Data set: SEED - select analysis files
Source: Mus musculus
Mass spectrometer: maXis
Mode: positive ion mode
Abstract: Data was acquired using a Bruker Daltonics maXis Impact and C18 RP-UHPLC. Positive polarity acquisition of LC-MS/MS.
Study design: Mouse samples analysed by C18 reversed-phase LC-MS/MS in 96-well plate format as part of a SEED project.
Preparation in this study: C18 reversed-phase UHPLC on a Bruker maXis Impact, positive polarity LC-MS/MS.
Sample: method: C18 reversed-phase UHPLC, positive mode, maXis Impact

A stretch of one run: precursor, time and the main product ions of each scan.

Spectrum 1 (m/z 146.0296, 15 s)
{"peaks": [[72.0832, 15], [84.0461, 11], [84.0817, 100], [112.1138, 5]]}

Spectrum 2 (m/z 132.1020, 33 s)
{"peaks": [[69.0720, 9], [86.0980, 100]]}

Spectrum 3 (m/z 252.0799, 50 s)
{"peaks": [[84.9598, 4], [119.0493, 6], [123.0452, 4], [135.0678, 15], [136.0638, 15], [137.0447, 14], [148.0640, 4], [162.0760, 8], [164.9967, 4], [183.0059, 5], [188.0536, 3], [192.0539, 6], [198.9308, 22], [201.0176, 3], [206.1183, 6], [216.9406, 23], [217.9317, 4], [232.0849, 4], [234.9509, 100], [235.9498, 12], [236.9525, 4]]}

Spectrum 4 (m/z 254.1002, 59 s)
{"peaks": [[119.0363, 4], [123.0452, 6], [135.0665, 13], [136.0604, 14], [137.0453, 40], [138.0476, 4], [138.9659, 4], [144.0415, 4], [149.0706, 5], [161.0709, 8], [162.0780, 4], [163.0499, 4], [174.9826, 4], [192.0646, 3], [193.0606, 7], [198.9296, 26], [216.9397, 26], [218.9374, 5], [234.9511, 100], [235.9506, 12], [236.9490, 12], [254.0970, 5]]}

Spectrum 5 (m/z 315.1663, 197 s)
{"peaks": [[84.0841, 10], [86.0980, 7], [102.0926, 10], [114.0666, 100], [144.0802, 4], [146.0619, 5], [156.0778, 5], [164.1068, 6], [166.0605, 10], [176.0589, 8], [177.0622, 5], [180.1016, 5], [188.0709, 7], [200.0810, 4], [208.0983, 12], [209.0998, 4], [236.0931, 14], [237.0918, 4], [269.1564, 4], [284.1320, 4], [295.0896, 4], [313.1604, 7]]}

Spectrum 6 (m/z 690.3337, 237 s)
{"peaks": [[70.0665, 4], [86.0965, 4], [116.0717, 9], [201.1208, 4], [213.1228, 100], [214.1267, 12], [215.1356, 5], [248.0875, 6], [301.1240, 9], [311.1080, 7], [326.2064, 5], [329.1140, 16], [330.1180, 5], [343.1636, 7], [347.1271, 6], [386.1964, 5], [394.1810, 8], [442.1963, 7], [687.2803, 5], [688.2681, 5], [688.3174, 5], [690.3428, 6]]}

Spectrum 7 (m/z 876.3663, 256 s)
{"peaks": [[86.0976, 36], [142.0661, 15], [148.0607, 27], [159.0919, 100], [171.1120, 60], [199.1082, 62], [203.0814, 48], [219.0975, 29], [309.1571, 16], [422.2392, 14], [478.1243, 13], [507.2542, 15], [525.2677, 18], [638.3553, 20], [709.7817, 14], [718.7862, 18], [751.4360, 22], [775.3279, 39], [775.8319, 32], [776.3314, 15], [799.2220, 49], [800.2188, 17]]}

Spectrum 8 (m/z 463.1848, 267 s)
{"peaks": [[86.0987, 3], [110.0708, 7], [120.0798, 10], [136.0618, 5], [152.0574, 6], [156.0780, 6], [159.1156, 4], [163.0748, 3], [173.1353, 3], [180.1056, 4], [184.0722, 3], [219.1364, 3], [287.1409, 3], [357.1173, 6], [420.2839, 3], [448.1580, 5], [460.2602, 6], [460.2978, 3], [460.3444, 5], [461.3064, 6], [463.1846, 100]]}

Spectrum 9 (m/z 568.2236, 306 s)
{"peaks": [[355.2613, 10], [393.2072, 12], [411.2204, 44], [412.2210, 9], [429.2307, 42], [430.2352, 12], [445.2259, 5], [447.2419, 43], [448.2456, 12], [465.2517, 13], [471.3079, 11], [491.1759, 11], [509.1877, 25], [510.1876, 6], [527.1990, 100], [527.3387, 6], [528.2021, 37], [529.2035, 8], [543.1921, 5], [545.2098, 42], [546.2137, 13], [565.3634, 7]]}

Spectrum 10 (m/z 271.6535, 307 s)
{"peaks": [[118.0415, 11], [154.0269, 7], [159.1172, 6], [170.0715, 7], [181.0629, 8], [182.0709, 7], [197.0589, 23], [198.0646, 10], [206.1118, 9], [213.0906, 26], [214.0940, 9], [215.1174, 10], [224.1243, 12], [225.0531, 10], [226.0619, 48], [237.0537, 23], [238.0546, 7], [253.0487, 29], [254.0554, 32], [255.0621, 7], [269.0796, 100], [270.0840, 44]]}

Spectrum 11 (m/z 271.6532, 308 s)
{"peaks": [[118.0409, 9], [133.0650, 4], [137.0221, 8], [169.0643, 4], [181.0625, 8], [182.0695, 4], [197.0596, 19], [198.0660, 13], [206.1155, 5], [213.0897, 32], [214.0927, 7], [215.1193, 4], [225.0542, 8], [226.0610, 38], [227.0648, 8], [237.0542, 27], [238.0569, 6], [253.0497, 28], [254.0554, 36], [255.0586, 12], [269.0801, 100], [270.0841, 33]]}

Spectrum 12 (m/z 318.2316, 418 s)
{"peaks": [[91.0544, 61], [95.0882, 93], [97.1023, 57], [107.0846, 67], [109.1015, 48], [122.1060, 49], [131.0020, 82], [133.1000, 100], [135.1152, 80], [147.1178, 46], [149.0160, 45], [159.0959, 65], [173.1293, 46], [185.1334, 63], [225.1584, 92], [233.1364, 50]]}

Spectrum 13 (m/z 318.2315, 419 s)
{"peaks": [[69.0728, 45], [93.0681, 48], [95.0852, 100], [97.0999, 47], [119.0838, 42], [121.1012, 73], [131.0024, 60], [135.1190, 63], [145.1017, 64], [147.1202, 51], [149.1339, 38], [156.0358, 48], [158.1071, 52], [159.1193, 41], [161.1343, 47], [171.1174, 36], [187.1449, 40], [232.1313, 41], [233.0714, 50], [233.1427, 44], [264.1351, 43], [297.1375, 46]]}

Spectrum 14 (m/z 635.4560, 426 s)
{"peaks": [[226.0688, 1], [242.2862, 2], [243.0896, 2], [261.1016, 5], [319.1926, 3], [337.2032, 68], [338.2103, 14], [339.2257, 3], [352.1897, 2], [355.1447, 1], [355.2147, 100], [356.2189, 21], [357.2145, 5], [358.2206, 2], [373.2242, 6], [635.4545, 7]]}

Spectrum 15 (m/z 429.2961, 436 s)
{"peaks": [[147.1167, 6], [149.0973, 10], [159.1170, 4], [161.1316, 6], [175.1129, 7], [255.2111, 5], [261.2237, 4], [427.3306, 6], [429.2983, 100]]}

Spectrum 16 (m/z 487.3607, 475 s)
{"peaks": [[89.8745, 5], [485.1138, 14], [487.3598, 100]]}

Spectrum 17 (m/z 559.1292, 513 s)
{"peaks": [[225.0584, 10], [283.0479, 5], [299.0676, 8], [301.0559, 7], [356.0735, 5], [357.0645, 11], [559.1321, 100]]}

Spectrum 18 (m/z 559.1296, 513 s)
{"peaks": [[223.0592, 4], [225.0576, 8], [300.0679, 5], [356.0732, 6], [357.0637, 8], [559.1296, 100]]}

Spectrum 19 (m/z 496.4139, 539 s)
{"peaks": [[90.9785, 4], [479.3932, 11], [480.3928, 5], [494.5743, 4], [496.4141, 100]]}

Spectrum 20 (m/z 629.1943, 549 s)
{"peaks": [[167.0556, 9], [223.0635, 55], [224.0639, 12], [225.0434, 26], [266.9958, 8], [281.0482, 11], [285.0078, 26], [286.0131, 9], [287.0030, 7], [297.0818, 9], [299.0613, 45], [300.0628, 14], [301.0629, 8], [355.0691, 100], [356.0704, 32], [357.0682, 18], [359.0265, 19], [361.0279, 7], [371.0984, 19], [372.1017, 9], [373.1044, 8], [429.0872, 8]]}

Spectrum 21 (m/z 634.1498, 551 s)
{"peaks": [[223.0605, 9], [224.0635, 8], [225.0604, 11], [226.0502, 9], [226.9529, 8], [288.0053, 7], [300.0604, 12], [301.0574, 12], [302.0548, 7], [355.0759, 7], [356.0671, 15], [357.0659, 16], [358.0712, 16], [359.0697, 8], [361.0173, 5], [373.0982, 8], [375.1009, 5], [631.4078, 6], [634.1526, 100]]}

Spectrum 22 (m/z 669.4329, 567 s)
{"peaks": [[87.0443, 19], [646.4333, 7], [669.4286, 100]]}

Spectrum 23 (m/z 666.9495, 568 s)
{"peaks": [[87.0453, 100], [203.1311, 45], [646.4221, 73], [647.4210, 39]]}

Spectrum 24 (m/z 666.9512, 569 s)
{"peaks": [[87.0454, 100], [417.2504, 21], [646.4348, 26]]}

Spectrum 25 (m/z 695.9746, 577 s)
{"peaks": [[87.0451, 100], [203.1285, 18], [261.1730, 16], [675.4421, 18], [675.9442, 14]]}

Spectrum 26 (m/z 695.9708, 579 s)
{"peaks": [[87.0459, 100], [233.1749, 16], [261.1686, 15], [675.4644, 18], [675.9468, 29]]}

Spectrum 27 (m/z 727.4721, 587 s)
{"peaks": [[87.0456, 20], [117.0947, 3], [200.1192, 4], [203.1230, 5], [261.1690, 4], [704.4794, 6], [725.1475, 3], [725.4940, 18], [725.8201, 9], [727.4739, 100]]}

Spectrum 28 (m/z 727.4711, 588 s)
{"peaks": [[87.0451, 23], [88.0470, 4], [145.0849, 4], [203.1272, 13], [261.1660, 4], [417.2378, 5], [438.2914, 4], [704.4634, 6], [724.8151, 9], [725.1348, 5], [725.4945, 15], [725.8319, 22], [727.4722, 100]]}

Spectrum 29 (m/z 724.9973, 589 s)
{"peaks": [[87.0450, 100], [117.0926, 21], [175.1296, 26], [261.1632, 23], [438.8154, 20], [467.3045, 23], [704.4680, 23]]}

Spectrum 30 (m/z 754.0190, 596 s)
{"peaks": [[87.0458, 100], [88.0493, 24], [117.0899, 28], [145.0842, 24], [175.1337, 23], [203.1298, 56], [261.1679, 20], [417.2433, 20], [733.4943, 24]]}

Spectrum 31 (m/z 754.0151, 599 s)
{"peaks": [[87.0452, 100], [175.1318, 24], [203.1297, 47], [255.1633, 19], [261.1681, 19], [707.4466, 19]]}

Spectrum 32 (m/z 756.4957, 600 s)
{"peaks": [[87.0455, 24], [203.1233, 7], [417.2440, 4], [754.5021, 3], [756.4927, 100]]}

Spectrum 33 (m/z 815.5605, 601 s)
{"peaks": [[81.0334, 2], [99.0790, 4], [117.0894, 4], [186.1219, 5], [215.1433, 3], [233.1816, 3], [291.2134, 3], [389.2591, 3], [447.2898, 7], [505.3340, 6], [563.3741, 4], [564.3726, 3], [621.4142, 3], [679.4580, 5], [737.5004, 4], [813.0770, 3], [815.5598, 100]]}

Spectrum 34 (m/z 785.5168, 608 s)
{"peaks": [[87.0456, 27], [117.0925, 4], [145.0872, 3], [175.1299, 4], [203.1266, 7], [261.1728, 6], [438.2866, 3], [438.7943, 3], [447.2937, 3], [448.3050, 4], [467.3110, 3], [505.3384, 3], [525.3480, 4], [533.3309, 4], [763.0036, 3], [783.5396, 33], [783.8729, 37], [785.5163, 100]]}

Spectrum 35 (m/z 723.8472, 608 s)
{"peaks": [[87.0442, 45], [117.0905, 98], [157.1233, 45], [186.1229, 60], [215.1424, 38], [233.1752, 53], [313.1946, 68], [371.2452, 58], [380.2471, 51], [389.2531, 62], [409.2688, 72], [438.2894, 46], [447.2955, 63], [467.8124, 38], [496.3278, 46], [497.3307, 43], [525.3480, 46], [554.3809, 50], [621.4210, 81], [679.4543, 100], [720.4910, 70], [720.9816, 41]]}

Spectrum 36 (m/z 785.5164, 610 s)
{"peaks": [[87.0436, 14], [117.0923, 3], [145.0825, 3], [200.1198, 6], [203.1265, 6], [447.2931, 4], [467.3106, 3], [496.3293, 4], [525.3592, 3], [554.3682, 3], [782.1777, 3], [783.1880, 8], [783.5394, 23], [783.8766, 34], [785.5139, 100]]}

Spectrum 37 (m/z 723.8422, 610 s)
{"peaks": [[87.0455, 65], [117.0921, 60], [175.1332, 44], [186.1238, 36], [233.1715, 55], [273.1847, 41], [351.2227, 44], [380.2440, 47], [389.2494, 48], [409.2664, 33], [438.2868, 72], [439.2895, 35], [447.2887, 86], [496.3310, 76], [505.3308, 56], [525.3530, 59], [563.3730, 100], [583.3822, 53], [621.4155, 79], [679.4717, 50], [680.4499, 39], [720.4973, 42]]}

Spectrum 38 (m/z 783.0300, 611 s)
{"peaks": [[87.0461, 56], [99.0788, 22], [175.1321, 19], [203.1281, 23], [286.0132, 11], [357.0660, 23], [380.2465, 24], [409.2705, 25], [438.2911, 20], [447.2834, 18], [467.3120, 29], [496.8288, 12], [525.3457, 16], [533.3329, 14], [591.3697, 14], [679.4518, 17], [725.4848, 12], [737.5074, 16], [781.1868, 100]]}

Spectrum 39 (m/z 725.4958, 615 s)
{"peaks": [[87.0438, 9], [117.0927, 6], [186.1244, 6], [244.1669, 7], [389.2487, 8], [409.2653, 6], [438.2925, 19], [438.7881, 6], [447.2960, 14], [467.3084, 9], [467.8132, 7], [496.3324, 11], [496.8315, 8], [505.3360, 11], [525.3528, 8], [525.8610, 6], [554.3767, 11], [563.3806, 8], [583.3928, 8], [621.4197, 7], [679.4597, 13], [725.4984, 100]]}

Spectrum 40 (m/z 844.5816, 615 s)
{"peaks": [[115.0773, 3], [117.0905, 6], [157.1040, 9], [175.1342, 6], [233.1761, 3], [291.2153, 4], [389.2523, 8], [447.2930, 4], [448.2996, 4], [505.3348, 5], [563.3729, 5], [621.4158, 3], [679.4626, 9], [737.4938, 3], [738.5031, 4], [795.5493, 3], [815.5330, 4], [841.5740, 8], [841.9181, 9], [842.2498, 8], [842.5826, 5], [844.5825, 100]]}

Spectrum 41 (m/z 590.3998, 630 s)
{"peaks": [[158.9618, 3], [184.8925, 3], [216.9189, 3], [310.3095, 4], [313.1997, 3], [437.2797, 3], [447.2901, 4], [505.3353, 3], [587.5492, 100], [588.3799, 4], [588.5524, 52], [588.8990, 3], [590.3997, 48]]}

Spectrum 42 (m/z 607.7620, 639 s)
{"peaks": [[90.9773, 86], [175.0311, 55], [175.1309, 91], [216.9224, 72], [226.9500, 58], [389.2478, 100], [505.3307, 81], [563.3663, 70], [604.4034, 95]]}

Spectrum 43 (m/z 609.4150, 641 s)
{"peaks": [[158.9640, 3], [175.1341, 4], [380.2520, 4], [429.2837, 3], [447.2952, 5], [467.3131, 3], [505.3344, 6], [563.3724, 4], [607.9146, 3], [609.4132, 100]]}

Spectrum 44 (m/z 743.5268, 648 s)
{"peaks": [[115.0730, 29], [158.9647, 44], [175.1292, 48], [215.1442, 39], [216.9257, 35], [226.9510, 39], [233.1724, 30], [342.2280, 27], [380.2522, 68], [409.2680, 96], [438.2904, 49], [438.7924, 39], [447.2886, 100], [496.3224, 61], [496.8298, 39], [505.3379, 43], [525.3542, 48], [563.3720, 29], [583.3953, 36], [621.4173, 35], [679.4641, 35], [737.5266, 56]]}

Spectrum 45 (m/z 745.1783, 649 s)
{"peaks": [[87.0451, 7], [117.0881, 5], [157.1201, 3], [331.2067, 3], [380.2458, 8], [389.2510, 5], [409.2663, 4], [429.2925, 4], [438.2865, 6], [447.2928, 6], [467.3105, 7], [467.8122, 5], [496.3363, 8], [496.8318, 4], [505.3336, 5], [525.3479, 5], [554.3767, 5], [554.8725, 4], [621.4144, 4], [679.4584, 7], [737.4992, 6], [745.1783, 100]]}

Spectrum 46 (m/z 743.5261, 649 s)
{"peaks": [[87.0444, 53], [117.0904, 86], [175.1309, 39], [331.2091, 40], [371.2409, 36], [380.2446, 52], [389.2562, 71], [409.2704, 35], [438.2845, 45], [447.2885, 67], [467.3082, 86], [467.8064, 41], [496.3305, 100], [505.3405, 77], [525.3515, 51], [554.3729, 73], [554.8755, 34], [563.3738, 39], [621.4154, 49], [679.4573, 70], [680.4651, 36], [737.5034, 87]]}

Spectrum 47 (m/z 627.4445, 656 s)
{"peaks": [[90.9778, 43], [117.0925, 39], [157.1206, 33], [158.9646, 62], [215.1458, 26], [216.9220, 54], [226.9520, 72], [322.2039, 37], [331.2087, 34], [380.2383, 29], [389.2477, 52], [390.2536, 29], [409.2655, 71], [438.2886, 27], [447.2901, 100], [496.8310, 34], [505.3375, 54], [506.3344, 51], [563.3718, 54], [621.4161, 58], [622.4215, 30], [624.4266, 38]]}

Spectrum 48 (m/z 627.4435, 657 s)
{"peaks": [[90.9771, 23], [117.0901, 32], [157.1043, 25], [158.9640, 47], [186.1264, 23], [216.9221, 48], [226.9511, 92], [233.1737, 35], [313.2015, 28], [351.2252, 34], [380.2465, 26], [389.2491, 33], [409.2691, 45], [438.2895, 39], [447.2926, 100], [467.3135, 39], [487.3269, 22], [496.3257, 45], [505.3363, 67], [563.3778, 46], [564.3808, 30], [621.4173, 43]]}

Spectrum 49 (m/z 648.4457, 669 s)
{"peaks": [[90.9787, 4], [99.0812, 3], [117.0909, 6], [158.9629, 4], [218.9194, 3], [226.9499, 4], [233.1764, 3], [243.9404, 3], [371.2390, 5], [389.2498, 4], [409.2763, 5], [438.2912, 5], [447.2932, 10], [496.3218, 4], [525.3422, 3], [554.3730, 3], [563.3775, 3], [621.4183, 5], [628.7681, 4], [646.4282, 6], [646.9222, 3], [648.4419, 100]]}

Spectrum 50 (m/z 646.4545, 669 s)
{"peaks": [[117.0903, 63], [158.9654, 47], [162.9970, 38], [175.1299, 50], [186.1251, 42], [216.9215, 36], [226.9492, 52], [351.2222, 37], [380.2438, 77], [380.7437, 44], [389.2494, 86], [409.2675, 66], [438.2903, 34], [445.2705, 33], [447.2937, 100], [505.3391, 86], [506.3512, 53], [563.3696, 39], [564.3915, 42], [574.3820, 36], [621.4180, 72], [622.4166, 51]]}

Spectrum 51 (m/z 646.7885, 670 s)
{"peaks": [[87.0445, 42], [90.9774, 51], [117.0918, 82], [216.9225, 35], [226.9515, 53], [233.1723, 29], [313.1988, 28], [342.2248, 30], [380.2462, 32], [380.7456, 48], [389.2480, 75], [390.2574, 29], [400.2589, 40], [409.2679, 37], [409.7702, 41], [438.2842, 47], [447.2897, 63], [467.3099, 46], [496.3248, 51], [505.3337, 57], [563.3746, 73], [621.4152, 100]]}

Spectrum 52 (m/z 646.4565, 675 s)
{"peaks": [[90.9755, 24], [117.0912, 42], [175.1327, 32], [351.2236, 34], [371.2376, 33], [380.2450, 43], [380.7433, 23], [389.2459, 71], [400.2575, 22], [409.2683, 70], [438.2881, 61], [438.7862, 27], [447.2940, 79], [467.3058, 48], [467.8110, 40], [496.3299, 29], [505.3368, 77], [525.3519, 35], [563.3776, 60], [564.3861, 27], [621.4166, 100], [622.4196, 21]]}

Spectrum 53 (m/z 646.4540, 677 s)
{"peaks": [[117.0905, 56], [157.1204, 30], [158.9627, 29], [175.1319, 43], [186.1237, 32], [226.9492, 44], [351.2266, 46], [371.2358, 32], [380.2496, 49], [389.2478, 79], [409.2615, 73], [429.2839, 29], [438.2877, 75], [438.7900, 38], [447.2928, 90], [448.2964, 32], [467.3092, 60], [496.3301, 54], [505.3339, 100], [525.3517, 32], [563.3750, 92], [621.4179, 80]]}

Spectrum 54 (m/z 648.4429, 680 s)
{"peaks": [[117.0907, 3], [157.1031, 2], [158.9622, 2], [175.1336, 3], [186.1225, 3], [226.9503, 3], [313.1967, 2], [351.2242, 3], [380.2462, 4], [389.2485, 4], [409.2683, 5], [438.2890, 4], [447.2920, 5], [467.3072, 4], [467.8100, 2], [496.3306, 3], [505.3327, 4], [525.3514, 2], [563.3792, 4], [621.4184, 4], [646.4233, 2], [648.4412, 100]]}

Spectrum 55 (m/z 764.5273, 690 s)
{"peaks": [[99.0816, 5], [157.1021, 5], [158.9606, 6], [216.9213, 7], [226.9489, 30], [331.2063, 4], [342.2189, 5], [380.2435, 5], [409.2705, 6], [409.7551, 5], [438.2886, 11], [438.7916, 8], [447.2919, 4], [467.3058, 14], [496.3296, 7], [525.3472, 7], [563.3705, 7], [612.4236, 5], [679.4495, 6], [737.4745, 6], [762.5132, 10], [764.5244, 100]]}

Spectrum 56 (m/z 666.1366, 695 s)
{"peaks": [[87.0449, 35], [117.0902, 37], [158.9647, 47], [175.1342, 39], [186.1228, 37], [226.9522, 100], [313.2003, 33], [380.2456, 49], [389.2499, 67], [409.2684, 61], [409.7669, 40], [438.2853, 55], [438.7877, 42], [447.2920, 82], [467.3081, 47], [496.3284, 45], [496.8350, 33], [505.3381, 64], [506.3331, 28], [525.3522, 29], [563.3807, 55], [621.4228, 56]]}

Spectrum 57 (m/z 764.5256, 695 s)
{"peaks": [[90.9778, 6], [99.0799, 4], [101.0718, 11], [158.9660, 9], [216.9203, 6], [226.9514, 32], [380.2440, 7], [409.2687, 8], [438.2927, 8], [447.2898, 9], [467.3073, 7], [496.3329, 6], [496.8263, 7], [525.3521, 8], [554.3734, 5], [554.8727, 5], [679.4680, 5], [680.4644, 5], [737.5124, 5], [738.5059, 5], [763.0166, 8], [764.5259, 100]]}

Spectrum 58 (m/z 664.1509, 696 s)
{"peaks": [[99.0815, 31], [117.0910, 51], [158.9651, 51], [175.1325, 41], [226.9500, 88], [313.2000, 39], [351.2256, 38], [371.2396, 31], [380.2482, 50], [389.2487, 75], [409.2672, 84], [409.7680, 40], [438.2882, 80], [438.7995, 35], [447.2907, 100], [467.3095, 62], [467.8125, 36], [496.3328, 51], [505.3381, 64], [525.3522, 39], [563.3740, 63], [621.4199, 73]]}

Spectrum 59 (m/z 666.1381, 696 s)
{"peaks": [[90.9787, 31], [117.0900, 57], [157.1223, 28], [158.9624, 52], [175.1315, 33], [226.9518, 100], [233.1736, 31], [351.2278, 28], [380.2462, 49], [389.2503, 58], [409.2659, 55], [409.7684, 26], [438.2886, 55], [447.2904, 79], [467.3113, 63], [467.8112, 37], [496.3339, 41], [505.3331, 45], [525.3495, 35], [563.3773, 57], [621.4172, 84], [622.4221, 28]]}

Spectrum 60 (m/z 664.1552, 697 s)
{"peaks": [[87.0452, 37], [117.0904, 43], [158.9646, 45], [175.1318, 37], [186.1237, 32], [226.9513, 100], [233.1716, 36], [313.1986, 35], [351.2263, 41], [380.2468, 56], [380.7494, 32], [389.2469, 63], [409.2662, 96], [409.7675, 48], [438.2887, 66], [447.2922, 93], [467.3096, 56], [467.8099, 36], [496.3309, 52], [505.3317, 54], [563.3751, 61], [621.4218, 64]]}

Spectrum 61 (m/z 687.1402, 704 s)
{"peaks": [[87.0449, 8], [115.0742, 4], [157.1214, 4], [158.9635, 10], [216.9203, 4], [226.9523, 9], [243.9466, 5], [351.2239, 5], [371.2401, 5], [409.2640, 4], [429.2764, 4], [447.2908, 5], [467.3024, 5], [467.8129, 4], [667.4539, 35], [667.7898, 20], [668.1315, 17], [668.4656, 6], [670.7869, 6], [685.3829, 6], [685.4404, 26], [687.1355, 100]]}

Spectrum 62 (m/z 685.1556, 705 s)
{"peaks": [[87.0449, 35], [158.9651, 70], [226.9516, 97], [243.9414, 38], [322.2046, 45], [371.2353, 51], [380.2435, 41], [438.2866, 60], [438.7938, 57], [447.2909, 98], [467.3108, 76], [496.3347, 80], [496.8366, 40], [505.3332, 71], [525.3564, 71], [564.3897, 34], [667.4562, 100], [667.7892, 43], [668.4564, 60], [679.4601, 49]]}

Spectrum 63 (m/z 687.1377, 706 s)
{"peaks": [[87.0455, 6], [90.9766, 4], [117.0920, 6], [158.9649, 5], [186.1249, 3], [226.9522, 4], [380.2414, 4], [380.7486, 3], [389.2517, 5], [438.2889, 7], [447.2868, 4], [467.3106, 5], [496.3296, 4], [525.3458, 3], [621.4152, 4], [667.4559, 21], [667.7849, 10], [668.1230, 11], [668.4567, 5], [679.4631, 8], [685.4339, 12], [687.1379, 100]]}
